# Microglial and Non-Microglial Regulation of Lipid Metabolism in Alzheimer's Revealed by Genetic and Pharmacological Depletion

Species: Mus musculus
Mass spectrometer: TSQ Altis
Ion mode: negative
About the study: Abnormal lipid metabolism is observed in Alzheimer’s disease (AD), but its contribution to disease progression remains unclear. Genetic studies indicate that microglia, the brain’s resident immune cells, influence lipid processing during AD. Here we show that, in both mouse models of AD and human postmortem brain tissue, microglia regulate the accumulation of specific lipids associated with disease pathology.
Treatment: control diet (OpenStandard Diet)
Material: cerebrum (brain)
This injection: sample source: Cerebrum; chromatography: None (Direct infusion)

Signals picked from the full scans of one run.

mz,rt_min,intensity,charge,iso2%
995.4,0.30,5.2e4,-,-
799.7,0.30,4.3e4,-,-
653.2,0.30,4.0e4,-,-
901.0,0.30,2.8e4,-,-
674.3,0.31,8.3e4,-,-
716.6,0.31,7.5e4,-,-
921.1,0.31,7.5e4,-,-
898.5,0.31,6.2e4,-,-
877.2,0.31,5.3e4,-,-
958.3,0.31,5.2e4,-,-
972.7,0.31,5.1e4,-,-
908.7,0.31,4.8e4,-,-
510.9,0.31,4.6e4,-,-
875.2,0.31,4.6e4,-,-
949.9,0.31,4.6e4,-,-
985.8,0.31,4.1e4,-,-
736.4,0.32,9.1e4,-,-
657.0,0.32,8.0e4,-,-
707.8,0.32,7.8e4,-,-
717.3,0.32,7.0e4,-,-
641.9,0.32,6.7e4,-,-
990.3,0.32,6.5e4,-,-
632.5,0.32,6.1e4,-,-
981.4,0.32,5.8e4,-,-
657.9,0.32,5.7e4,-,-
978.8,0.32,4.4e4,-,-
616.3,0.32,4.3e4,-,-
970.1,0.32,4.1e4,-,-
992.6,0.32,3.6e4,-,-
599.6,0.33,1.1e5,-,-
500.4,0.33,1.1e5,-,-
712.8,0.33,9.3e4,-,-
617.2,0.33,8.2e4,-,-
534.7,0.33,7.6e4,-,-
755.7,0.33,7.2e4,-,-
626.4,0.33,7.1e4,-,-
800.4,0.33,6.6e4,-,-
628.6,0.33,6.1e4,-,-
941.8,0.33,5.8e4,-,-
551.2,0.33,5.7e4,-,-
648.5,0.33,5.3e4,-,-
513.1,0.33,5.2e4,-,-
869.1,0.33,5.1e4,-,-
912.3,0.33,5.0e4,-,-
971.1,0.33,4.9e4,-,-
919.3,0.33,4.3e4,-,-
983.9,0.33,2.7e4,-,-
864.9,0.33,1.0e5,1,-
673.6,0.33,7.3e4,-,-
661.3,0.33,6.8e4,-,-
956.6,0.33,6.0e4,1,-
642.5,0.33,5.9e4,-,-
703.9,0.33,5.7e4,-,-
660.4,0.33,5.7e4,-,-
927.7,0.33,5.6e4,-,-
663.4,0.33,5.5e4,-,-
602.0,0.33,4.9e4,-,-
994.1,0.33,4.6e4,-,-
596.3,0.33,4.5e4,-,-
906.3,0.33,4.4e4,-,-
528.5,0.33,4.3e4,-,-
934.7,0.33,3.8e4,-,-
949.6,0.33,3.5e4,-,-
748.3,0.34,1.4e5,-,-
681.5,0.34,9.9e4,-,-
781.6,0.34,9.8e4,-,-
670.4,0.34,7.3e4,-,-
633.9,0.34,7.2e4,-,-
695.5,0.34,6.5e4,-,-
984.4,0.34,5.0e4,-,-
994.5,0.34,4.5e4,-,-
979.5,0.34,4.4e4,-,-
980.2,0.34,3.9e4,-,-
977.5,0.34,3.1e4,-,-
878.6,0.35,1.0e5,-,-
751.2,0.35,9.4e4,-,-
857.7,0.35,9.3e4,-,-
688.2,0.35,9.2e4,-,-
648.1,0.35,6.4e4,-,-
917.4,0.35,5.8e4,-,-
935.1,0.35,5.8e4,-,-
656.0,0.35,5.5e4,-,-
856.1,0.35,4.6e4,-,-
629.9,0.35,4.5e4,-,-
873.6,0.35,4.4e4,-,-
910.1,0.35,4.1e4,-,-
976.1,0.35,3.2e4,-,-
669.1,0.36,9.2e4,-,-
784.0,0.36,8.9e4,-,-
684.5,0.36,8.9e4,-,-
724.2,0.36,8.4e4,-,-
858.3,0.36,8.0e4,-,-
896.6,0.36,7.7e4,-,-
609.1,0.36,7.2e4,-,-
919.0,0.36,5.8e4,-,-
783.1,0.36,5.2e4,-,-
570.0,0.36,5.0e4,-,-
618.5,0.36,4.9e4,-,-
987.5,0.36,4.6e4,-,-
640.3,0.37,1.0e5,-,-
